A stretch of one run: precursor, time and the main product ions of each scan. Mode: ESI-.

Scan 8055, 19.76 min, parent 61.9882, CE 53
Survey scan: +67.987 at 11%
(61.9884,100)

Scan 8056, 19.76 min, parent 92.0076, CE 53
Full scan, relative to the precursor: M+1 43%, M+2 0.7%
(53.0620,99); (54.3125,100)

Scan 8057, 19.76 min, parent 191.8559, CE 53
(61.9883,100); (84.9032,5); (117.0407,5); (145.8633,35); (163.8742,30)

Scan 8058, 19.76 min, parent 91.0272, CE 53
(55.3739,74); (58.4738,80); (60.1743,80); (66.3538,89); (79.3268,100)

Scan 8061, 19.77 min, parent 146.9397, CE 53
(61.9884,100)

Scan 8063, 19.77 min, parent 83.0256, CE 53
(56.0629,29); (73.9776,30); (80.9385,35); (83.0257,100)

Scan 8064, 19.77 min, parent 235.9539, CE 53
(60.0360,6); (61.9884,100); (68.0664,6); (91.9901,15); (134.0483,6); (205.0146,7)

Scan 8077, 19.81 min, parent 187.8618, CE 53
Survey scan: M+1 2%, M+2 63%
(61.9883,100); (141.8694,62); (159.8799,43); (187.8622,6)

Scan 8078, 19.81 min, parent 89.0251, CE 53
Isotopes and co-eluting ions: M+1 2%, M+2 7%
(52.3254,1); (67.6501,1); (69.8318,1); (71.0141,3); (89.0252,100)

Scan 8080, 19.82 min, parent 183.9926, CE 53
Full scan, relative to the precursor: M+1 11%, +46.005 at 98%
(57.9756,17); (68.9958,100); (69.9959,10); (69.9993,49); (91.9891,16); (91.9942,15); (112.9868,12); (113.9902,23); (132.0291,9); (177.1620,10)

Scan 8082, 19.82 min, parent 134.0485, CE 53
(91.9888,19); (92.0259,25); (107.0376,40); (134.0486,100)

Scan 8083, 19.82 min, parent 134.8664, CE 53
(57.0219,7); (65.0146,32); (89.0253,35); (92.0262,84); (100.0348,11); (134.8668,100)

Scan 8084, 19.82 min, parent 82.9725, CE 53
(59.3883,93); (64.3350,100); (68.4000,91)

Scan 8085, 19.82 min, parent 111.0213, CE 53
(61.2692,36); (61.4420,37); (63.8085,44); (67.8673,38); (71.1793,46); (78.9595,73); (91.9932,41); (95.3254,34); (104.2352,38); (111.0214,100)

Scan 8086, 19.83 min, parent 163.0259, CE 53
(60.0353,17); (61.9883,100); (91.9917,23)

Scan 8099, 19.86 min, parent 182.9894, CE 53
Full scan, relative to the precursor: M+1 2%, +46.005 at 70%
(68.9958,100); (112.9870,26)

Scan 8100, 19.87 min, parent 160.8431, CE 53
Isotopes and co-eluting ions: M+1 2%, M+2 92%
(58.0003,3); (91.9922,3); (121.9621,3); (134.1766,2); (160.8434,100)

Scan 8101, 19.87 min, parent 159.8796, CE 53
(61.9883,78); (65.0881,11); (118.9569,12); (135.1666,14); (141.8696,100); (159.8799,50)

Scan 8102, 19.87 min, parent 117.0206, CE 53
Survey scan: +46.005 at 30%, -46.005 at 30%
(60.0707,14); (73.0298,100); (91.9922,17); (117.0209,46)

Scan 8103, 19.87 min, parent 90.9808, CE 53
(52.8466,99); (63.8770,88); (79.0582,100)

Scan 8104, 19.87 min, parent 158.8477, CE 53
(68.9304,60); (79.4552,56); (103.3575,87); (104.6291,62); (110.7505,55); (112.6503,63); (112.7373,62); (115.5299,65); (123.3870,58); (158.8492,100)

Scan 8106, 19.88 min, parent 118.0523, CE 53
(61.2790,100); (63.8115,82); (74.0249,90); (85.2467,95); (106.9439,84)

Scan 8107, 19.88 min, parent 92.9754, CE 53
(53.2721,81); (65.6627,78); (66.3916,66); (71.4549,80); (81.2739,100)

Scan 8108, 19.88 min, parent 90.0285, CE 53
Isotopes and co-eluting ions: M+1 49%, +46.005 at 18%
(53.7613,31); (57.0490,41); (59.4569,33); (73.3179,36); (79.6732,37); (90.0284,100)

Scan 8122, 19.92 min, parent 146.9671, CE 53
(61.9884,100)

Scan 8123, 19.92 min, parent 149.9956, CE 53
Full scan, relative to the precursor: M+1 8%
(58.6340,56); (91.9905,100); (115.7755,66); (149.9959,100)

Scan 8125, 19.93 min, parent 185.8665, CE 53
(57.9759,15); (61.9883,100); (139.8739,61); (157.8847,52)

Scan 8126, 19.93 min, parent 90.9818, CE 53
(54.5610,88); (62.6710,87); (62.7034,93); (67.0730,87); (69.5089,100)

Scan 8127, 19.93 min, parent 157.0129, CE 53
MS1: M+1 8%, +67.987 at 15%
(64.0563,27); (65.0479,29); (67.8972,28); (89.0253,100); (91.9462,34); (126.9030,31); (144.8994,28)

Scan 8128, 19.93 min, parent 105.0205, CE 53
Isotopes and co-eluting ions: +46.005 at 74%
(50.9442,8); (59.0139,100); (88.9808,10); (90.9510,10); (91.9894,24); (91.9944,12)

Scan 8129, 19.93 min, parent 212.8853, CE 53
(51.9617,18); (60.0900,17); (61.9883,75); (120.9002,100); (149.8747,19); (200.1169,21)

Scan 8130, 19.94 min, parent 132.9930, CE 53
(68.9961,100); (71.0142,66); (72.9936,40); (75.8799,28); (78.9927,26); (91.9901,37); (113.8497,32); (115.0054,82)

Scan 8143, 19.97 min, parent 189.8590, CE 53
(61.9883,100); (143.8665,60); (161.8770,41); (189.8591,5)

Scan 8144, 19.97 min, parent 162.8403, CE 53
(52.0258,3); (56.0816,3); (57.0312,2); (61.9883,14); (91.9918,6); (151.1183,3); (162.8405,100)

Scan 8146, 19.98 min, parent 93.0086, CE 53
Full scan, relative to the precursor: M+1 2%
(54.8757,83); (55.0136,89); (57.4845,90); (83.3446,100); (93.0100,97)

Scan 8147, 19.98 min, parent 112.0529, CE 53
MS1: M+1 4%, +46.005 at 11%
(62.3149,5); (73.1431,4); (112.0531,100)

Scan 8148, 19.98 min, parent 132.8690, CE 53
(68.9958,59); (71.0140,30); (78.1141,11); (90.1113,10); (91.9904,20); (115.0050,27); (132.8695,100)

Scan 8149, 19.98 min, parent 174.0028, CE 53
(61.9883,100); (69.4140,6); (69.4925,7)

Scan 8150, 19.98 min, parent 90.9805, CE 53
(54.0420,100)

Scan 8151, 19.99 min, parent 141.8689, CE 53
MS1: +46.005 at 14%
(58.6395,65); (62.6298,68); (64.5259,67); (70.6555,68); (91.6573,70); (138.1449,82); (141.8693,100)

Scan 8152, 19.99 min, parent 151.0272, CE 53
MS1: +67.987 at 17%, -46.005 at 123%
(51.3020,56); (54.3688,48); (65.2453,56); (66.1138,58); (66.7011,55); (70.9840,58); (108.0219,100); (138.2683,71); (141.4074,67); (142.2025,60)

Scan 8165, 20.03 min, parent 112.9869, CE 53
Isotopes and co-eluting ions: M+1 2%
(68.9958,100); (112.9873,5)

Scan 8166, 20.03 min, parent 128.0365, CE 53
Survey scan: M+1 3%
(51.9864,8); (52.5402,8); (55.1997,9); (62.5765,12); (62.7020,9); (82.1222,10); (91.9917,13); (128.0365,100)

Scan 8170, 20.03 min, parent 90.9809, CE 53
(63.1522,79); (63.5952,91); (71.6938,100)

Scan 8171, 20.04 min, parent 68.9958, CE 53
(51.4308,100); (51.5275,94); (53.4626,86)

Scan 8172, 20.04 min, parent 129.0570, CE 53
(59.5130,8); (65.8059,9); (80.9242,9); (84.9438,100); (105.4583,10); (106.7482,10); (124.6243,12)

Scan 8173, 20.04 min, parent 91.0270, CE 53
(54.2651,73); (59.2938,76); (59.6349,76); (76.6406,100)

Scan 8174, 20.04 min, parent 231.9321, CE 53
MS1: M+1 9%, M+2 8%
(61.9884,100); (91.9883,26); (91.9934,29); (99.9268,33); (110.9765,24); (126.1406,18)

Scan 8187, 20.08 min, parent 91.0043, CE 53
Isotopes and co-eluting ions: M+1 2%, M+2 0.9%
(52.6694,85); (53.0170,93); (56.8722,92); (80.3030,100)

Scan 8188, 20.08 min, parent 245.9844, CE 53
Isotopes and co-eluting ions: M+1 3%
(61.9883,100)

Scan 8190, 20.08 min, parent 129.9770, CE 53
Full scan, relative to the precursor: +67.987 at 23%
(61.9884,100)

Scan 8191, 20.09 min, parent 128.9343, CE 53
(84.9438,100); (85.3139,10)

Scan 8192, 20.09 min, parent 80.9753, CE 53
(50.2096,100); (52.3481,87); (52.7010,87)

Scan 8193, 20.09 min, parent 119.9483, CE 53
(61.6118,4); (61.9883,100); (65.7500,5); (75.6964,4); (82.0170,4)

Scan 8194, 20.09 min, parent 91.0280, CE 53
(55.0031,82); (60.0763,78); (68.9929,69); (74.0325,82); (77.8999,77); (80.0211,80); (84.9451,96); (85.1086,100); (85.9718,75); (87.0753,88)

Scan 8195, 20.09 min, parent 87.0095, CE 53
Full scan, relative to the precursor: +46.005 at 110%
(51.0687,92); (60.3691,98); (72.5293,100)

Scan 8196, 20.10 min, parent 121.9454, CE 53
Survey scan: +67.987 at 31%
(61.9884,100); (66.0349,20); (94.0302,24)

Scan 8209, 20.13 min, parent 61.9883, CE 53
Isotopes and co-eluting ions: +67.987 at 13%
(61.9884,100)

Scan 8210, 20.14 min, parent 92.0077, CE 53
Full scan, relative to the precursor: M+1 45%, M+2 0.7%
(55.9630,100); (56.1175,92)

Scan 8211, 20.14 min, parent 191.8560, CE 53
(55.0645,4); (61.9883,100); (90.9030,5); (145.8638,38); (163.8744,22)

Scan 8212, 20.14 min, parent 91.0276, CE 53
(59.6727,86); (64.7897,85); (72.1791,84); (74.4506,87); (85.9798,100)

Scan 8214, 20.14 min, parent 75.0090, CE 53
(50.8148,8); (75.0090,100)

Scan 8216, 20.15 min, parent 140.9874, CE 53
(60.0873,87); (65.0084,100); (85.8871,84); (98.1021,93)

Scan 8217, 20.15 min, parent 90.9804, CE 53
(50.2440,89); (54.0191,82); (68.9170,93); (73.6599,100)

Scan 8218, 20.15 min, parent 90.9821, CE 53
(51.8995,85); (65.0687,80); (70.6280,100); (82.3853,86); (83.2959,93)

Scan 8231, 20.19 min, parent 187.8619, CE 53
(61.9883,100); (141.8694,58); (159.8800,36); (187.8622,6)

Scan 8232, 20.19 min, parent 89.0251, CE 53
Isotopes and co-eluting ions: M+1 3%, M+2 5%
(60.9372,1); (71.0141,4); (76.9216,1); (87.0093,2); (89.0252,100)

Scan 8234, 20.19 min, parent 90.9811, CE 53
(50.6805,100)

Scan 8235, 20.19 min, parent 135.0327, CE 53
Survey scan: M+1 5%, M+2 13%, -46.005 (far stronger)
(65.0146,55); (89.0252,43); (91.9890,13); (92.0263,100); (135.0327,80)

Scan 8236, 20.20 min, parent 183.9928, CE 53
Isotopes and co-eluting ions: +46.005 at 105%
(57.9757,26); (68.9959,100); (69.9995,52); (112.9871,13); (113.9903,28); (127.0498,9)

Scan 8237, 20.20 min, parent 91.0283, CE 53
(55.4580,89); (61.7029,97); (65.6367,100); (70.0281,82); (85.0687,89)

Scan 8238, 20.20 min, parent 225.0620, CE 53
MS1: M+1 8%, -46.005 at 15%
(61.9884,100); (79.8845,25); (86.0490,28); (87.9257,37); (91.9910,58); (104.9295,51); (131.8870,26); (145.0397,27); (207.9605,30)

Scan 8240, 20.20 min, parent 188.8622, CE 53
(51.9271,10); (61.9883,100); (65.0304,12); (91.9899,17); (142.8698,31)

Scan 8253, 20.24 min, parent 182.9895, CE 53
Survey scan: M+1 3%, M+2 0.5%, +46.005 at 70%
(68.9958,100); (112.9870,25)

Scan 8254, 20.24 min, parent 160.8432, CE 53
(54.5609,2); (76.0494,3); (91.9904,3); (127.5187,3); (130.2964,3); (146.7194,3); (160.8433,100)

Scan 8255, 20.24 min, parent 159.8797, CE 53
(61.9883,100); (91.9921,20); (141.8692,88); (159.8800,65)

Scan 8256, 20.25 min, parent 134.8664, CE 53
(59.8908,10); (65.0147,36); (84.9827,12); (89.0251,41); (91.9906,23); (92.0261,90); (134.8667,100)

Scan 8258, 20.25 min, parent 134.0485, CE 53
(65.0147,21); (88.8601,22); (91.9896,79); (92.0264,27); (107.0375,38); (108.0378,22); (134.0485,100)

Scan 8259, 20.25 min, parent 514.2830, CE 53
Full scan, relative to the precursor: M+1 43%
(71.2879,36); (79.9579,100); (127.2565,43); (146.6860,38); (168.2858,44); (189.5980,49); (514.2865,93)

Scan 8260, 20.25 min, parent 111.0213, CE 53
(59.9894,67); (78.9599,100); (85.9042,63); (111.0219,95)

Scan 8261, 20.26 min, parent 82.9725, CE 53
(65.4967,100); (70.2400,83); (76.0212,85); (79.3929,89)

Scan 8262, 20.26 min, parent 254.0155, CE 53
(53.0149,51); (61.9884,79); (91.9893,100); (91.9941,63); (106.9577,51)

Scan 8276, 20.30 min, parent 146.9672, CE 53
(61.9884,100)

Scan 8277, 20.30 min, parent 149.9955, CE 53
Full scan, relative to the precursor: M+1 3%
(51.6544,71); (61.6247,78); (63.1131,74); (63.2996,88); (71.2074,83); (76.6788,86); (84.2531,84); (90.2146,81); (103.8198,100); (106.0891,87)

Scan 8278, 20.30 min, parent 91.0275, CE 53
(62.0236,61); (63.4452,65); (70.1871,77); (75.3396,61); (85.3230,76); (86.7178,100)

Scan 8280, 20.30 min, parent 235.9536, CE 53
(61.9883,100); (127.9592,4)

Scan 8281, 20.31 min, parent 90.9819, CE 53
(51.7953,81); (54.4905,100); (59.1238,86); (68.5768,98)

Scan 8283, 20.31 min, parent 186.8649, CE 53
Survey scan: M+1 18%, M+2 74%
(61.9883,100); (91.9888,7); (122.8959,25); (153.9727,8); (169.9017,8)

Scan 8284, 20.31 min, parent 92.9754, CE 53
(53.0277,98); (64.8535,94); (75.3037,100)

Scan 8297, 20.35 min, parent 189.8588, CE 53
(61.9883,100); (101.9531,4); (102.9249,5); (143.8664,63); (161.8770,43); (189.8597,8)

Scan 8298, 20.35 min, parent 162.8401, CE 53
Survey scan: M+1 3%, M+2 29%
(61.9884,15); (91.9909,9); (132.0963,5); (162.8403,100)

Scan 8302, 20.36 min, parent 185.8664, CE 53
(57.9757,23); (61.9883,100); (91.9911,28); (139.8743,54); (157.8843,23)

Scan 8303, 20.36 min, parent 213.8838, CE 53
(53.0912,9); (61.9884,100); (70.1806,10); (73.3144,11); (81.4328,13); (86.7123,15); (91.9909,17); (121.8986,17)

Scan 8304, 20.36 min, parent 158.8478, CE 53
(89.8686,64); (102.9898,78); (124.0730,57); (134.9019,51); (158.8475,100)

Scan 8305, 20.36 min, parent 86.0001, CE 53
(55.7168,23); (56.5048,23); (65.7217,22); (72.5784,25); (86.0001,100)

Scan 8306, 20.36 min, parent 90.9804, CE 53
(51.2097,77); (70.0254,100); (74.1764,98)

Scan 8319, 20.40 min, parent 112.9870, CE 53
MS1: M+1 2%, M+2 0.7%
(68.9958,100)

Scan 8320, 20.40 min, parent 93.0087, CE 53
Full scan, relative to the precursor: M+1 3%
(54.0907,91); (59.2642,77); (65.0147,100); (67.4013,83)

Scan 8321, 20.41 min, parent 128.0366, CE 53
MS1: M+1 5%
(52.0587,8); (60.9396,8); (74.6217,10); (121.8262,10); (128.0370,100)

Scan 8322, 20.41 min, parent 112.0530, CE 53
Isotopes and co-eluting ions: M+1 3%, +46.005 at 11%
(91.9918,10); (102.8538,5); (112.0530,100)

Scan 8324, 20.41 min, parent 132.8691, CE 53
(68.9959,57); (71.0142,12); (91.8660,9); (115.0052,16); (132.8691,100)

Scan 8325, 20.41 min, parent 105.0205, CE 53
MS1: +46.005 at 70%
(50.6471,9); (53.7182,9); (59.0137,100); (68.3501,9); (90.9434,10); (91.9923,9); (100.6507,9)

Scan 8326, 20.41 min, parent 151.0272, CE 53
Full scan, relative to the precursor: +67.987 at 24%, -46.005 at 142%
(91.9896,39); (108.0219,72); (131.8710,44); (132.9884,46); (151.0273,100)

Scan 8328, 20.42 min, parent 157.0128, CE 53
(55.8005,39); (56.1760,44); (67.5915,39); (71.4930,50); (82.4867,41); (89.0253,100); (90.4837,43); (91.9918,55); (139.5832,45); (146.6613,47)

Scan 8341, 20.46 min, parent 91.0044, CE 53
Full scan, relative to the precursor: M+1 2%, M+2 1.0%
(85.6251,100); (86.0543,100)

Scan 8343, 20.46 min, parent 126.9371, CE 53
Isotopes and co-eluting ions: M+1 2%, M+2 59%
(56.9829,6); (82.9465,100)

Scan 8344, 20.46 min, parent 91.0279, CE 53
(50.7329,76); (64.1634,86); (64.2931,79); (66.6331,99); (70.1256,91); (73.5411,100)

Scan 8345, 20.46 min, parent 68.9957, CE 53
(51.2515,65); (52.0716,73); (52.9313,81); (54.4963,100); (56.2125,81); (57.4996,74); (64.7547,80); (65.8194,78)

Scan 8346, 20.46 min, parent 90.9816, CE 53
(61.1972,86); (62.1493,84); (62.3624,100); (71.3703,91); (85.7834,89)

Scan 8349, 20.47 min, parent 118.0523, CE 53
(59.9637,42); (62.1413,52); (85.5787,48); (91.9891,100); (91.9938,73)

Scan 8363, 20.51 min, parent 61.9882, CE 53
(61.9883,100)

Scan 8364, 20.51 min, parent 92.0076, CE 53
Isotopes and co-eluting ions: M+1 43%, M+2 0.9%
(51.4829,87); (77.0277,82); (79.9253,79); (83.3450,100); (86.1910,75); (86.7097,99)

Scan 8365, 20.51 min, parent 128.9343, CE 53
(51.7161,11); (52.1710,13); (84.1719,15); (84.9436,100); (90.1001,13); (91.6815,13); (100.8511,13)

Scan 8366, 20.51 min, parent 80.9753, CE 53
(61.5565,93); (66.6329,93); (67.3252,100); (74.1529,78)

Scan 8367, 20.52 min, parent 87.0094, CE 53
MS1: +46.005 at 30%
(52.2746,81); (83.5981,100)

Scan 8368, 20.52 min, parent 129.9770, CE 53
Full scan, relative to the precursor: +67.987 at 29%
(61.9883,100); (84.8943,4)

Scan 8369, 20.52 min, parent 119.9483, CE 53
(52.7093,5); (56.5745,6); (61.9883,100)

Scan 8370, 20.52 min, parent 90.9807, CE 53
(61.4497,98); (65.6561,84); (70.5819,100); (76.2893,94); (77.9490,86); (78.8523,96)

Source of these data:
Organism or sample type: Mus musculus
Mass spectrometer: Thermo Q Exactive Orbitrap
Sample: treatment: vehicle (saline); time: 4 h after injection; material: duodenum intestinal content; chromatography: HILIC; Merck SeQuant ZIC-HILIC (150 x 2.1 mm, 5 µm); treatment group: Vehicle; sample source: Intestinal content
Data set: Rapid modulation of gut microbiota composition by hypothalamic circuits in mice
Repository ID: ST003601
